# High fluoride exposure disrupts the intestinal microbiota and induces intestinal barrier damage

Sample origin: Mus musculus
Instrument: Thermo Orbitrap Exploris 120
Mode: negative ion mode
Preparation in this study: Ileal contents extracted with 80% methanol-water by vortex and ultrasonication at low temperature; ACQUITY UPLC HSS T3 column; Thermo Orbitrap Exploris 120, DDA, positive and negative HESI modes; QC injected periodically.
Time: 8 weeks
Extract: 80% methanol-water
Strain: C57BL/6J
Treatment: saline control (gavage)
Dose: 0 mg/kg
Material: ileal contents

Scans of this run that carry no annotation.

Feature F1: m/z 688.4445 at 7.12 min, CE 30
116.9283=100
117.9286=4
407.2774=4
297.2433=3
134.8945=2

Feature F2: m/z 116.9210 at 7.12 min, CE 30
99.9256=100

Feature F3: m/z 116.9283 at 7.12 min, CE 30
116.9284=100
99.9257=2

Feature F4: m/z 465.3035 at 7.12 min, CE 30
465.3027=100
96.9599=8

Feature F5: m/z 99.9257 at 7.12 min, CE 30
99.9256=100
83.9316=2
68.0777=1
60.9969=1

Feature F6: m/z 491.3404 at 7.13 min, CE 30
433.2613=100
434.2640=4

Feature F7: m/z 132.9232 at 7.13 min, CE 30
115.9205=100
132.9229=42
100.9334=21
116.9205=3

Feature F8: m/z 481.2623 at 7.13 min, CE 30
100.9334=100
284.2662=7
98.9390=7
253.2171=6
283.2636=3
152.9959=2

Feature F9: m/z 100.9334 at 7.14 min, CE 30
100.9334=100
99.9257=1

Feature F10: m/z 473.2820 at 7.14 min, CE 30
473.2817=100
120.8989=1
429.3415=1
194.8116=1
281.2519=1
471.2860=1
417.1251=1
103.0576=1

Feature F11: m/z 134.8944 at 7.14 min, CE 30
134.8943=100
134.8674=3
134.9217=1

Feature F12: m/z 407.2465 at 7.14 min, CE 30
349.1681=100
391.2148=22
350.1686=3
175.1161=3

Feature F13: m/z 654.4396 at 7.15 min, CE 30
116.9283=100
355.3205=7
398.3641=5
410.3634=4
354.3364=2

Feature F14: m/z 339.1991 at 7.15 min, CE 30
339.1979=100
163.1116=2
146.9366=1
182.1920=1
158.1483=1
56.0829=1

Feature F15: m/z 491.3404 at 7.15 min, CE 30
436.2627=100
435.2620=41
297.2797=3
437.2626=3
434.2647=3

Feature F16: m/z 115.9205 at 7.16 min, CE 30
115.9205=100
99.9257=4

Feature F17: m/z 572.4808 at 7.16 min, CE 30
555.4301=100
80.9660=62
249.2671=58
526.4812=57
470.5459=52

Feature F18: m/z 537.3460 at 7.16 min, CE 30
435.2603=100
281.0524=26
434.2628=25
351.2527=19
255.2331=16
213.0956=16
217.0915=13
100.9338=10
211.2444=9
480.3132=9
80.9650=8
152.9961=8
452.2608=8
86.9406=8
148.0418=7
96.9963=7

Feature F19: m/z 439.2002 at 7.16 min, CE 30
381.3367=100
393.1937=41
100.9334=22
309.0441=14
136.1216=12

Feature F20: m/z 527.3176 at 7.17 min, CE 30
433.2622=100
100.9335=22
527.3246=15
437.6523=6
404.1891=5
434.2640=4
134.8946=3
144.9234=3
246.9695=3
152.9957=2
437.2730=2

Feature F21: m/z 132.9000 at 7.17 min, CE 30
115.9205=100
132.9000=87
100.9334=22
116.9204=4

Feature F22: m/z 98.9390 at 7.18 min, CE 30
98.9389=100
97.9312=1
98.9069=1

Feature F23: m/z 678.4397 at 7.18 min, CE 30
116.9283=100
100.9335=6
117.9290=3
642.4272=2

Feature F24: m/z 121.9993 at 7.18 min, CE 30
41.9985=100
121.9994=69

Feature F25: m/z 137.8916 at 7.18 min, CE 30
137.8915=100
136.8915=5
138.0190=2
137.9193=1

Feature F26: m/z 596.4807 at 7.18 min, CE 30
100.9335=100
144.9224=92
311.2949=75
116.9290=28
334.1755=21
149.9431=20
398.8246=20
174.7997=19
76.9509=19
85.0351=17

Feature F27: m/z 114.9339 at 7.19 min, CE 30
114.9339=100
99.9257=5
97.9313=1
41.9986=1
71.0135=1
47.0024=1
62.0286=1

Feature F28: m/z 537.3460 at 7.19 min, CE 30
435.2608=100
434.2646=29
281.0515=28
213.0962=19
80.9651=17
351.2540=15
129.1279=12
430.1732=10
527.7600=10
175.1938=10

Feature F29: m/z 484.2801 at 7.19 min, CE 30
100.9335=100
101.9335=36
256.2361=4
102.9318=3
255.2330=3
484.2775=2

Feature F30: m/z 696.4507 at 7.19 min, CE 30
116.9283=100
134.8946=8
117.9285=3
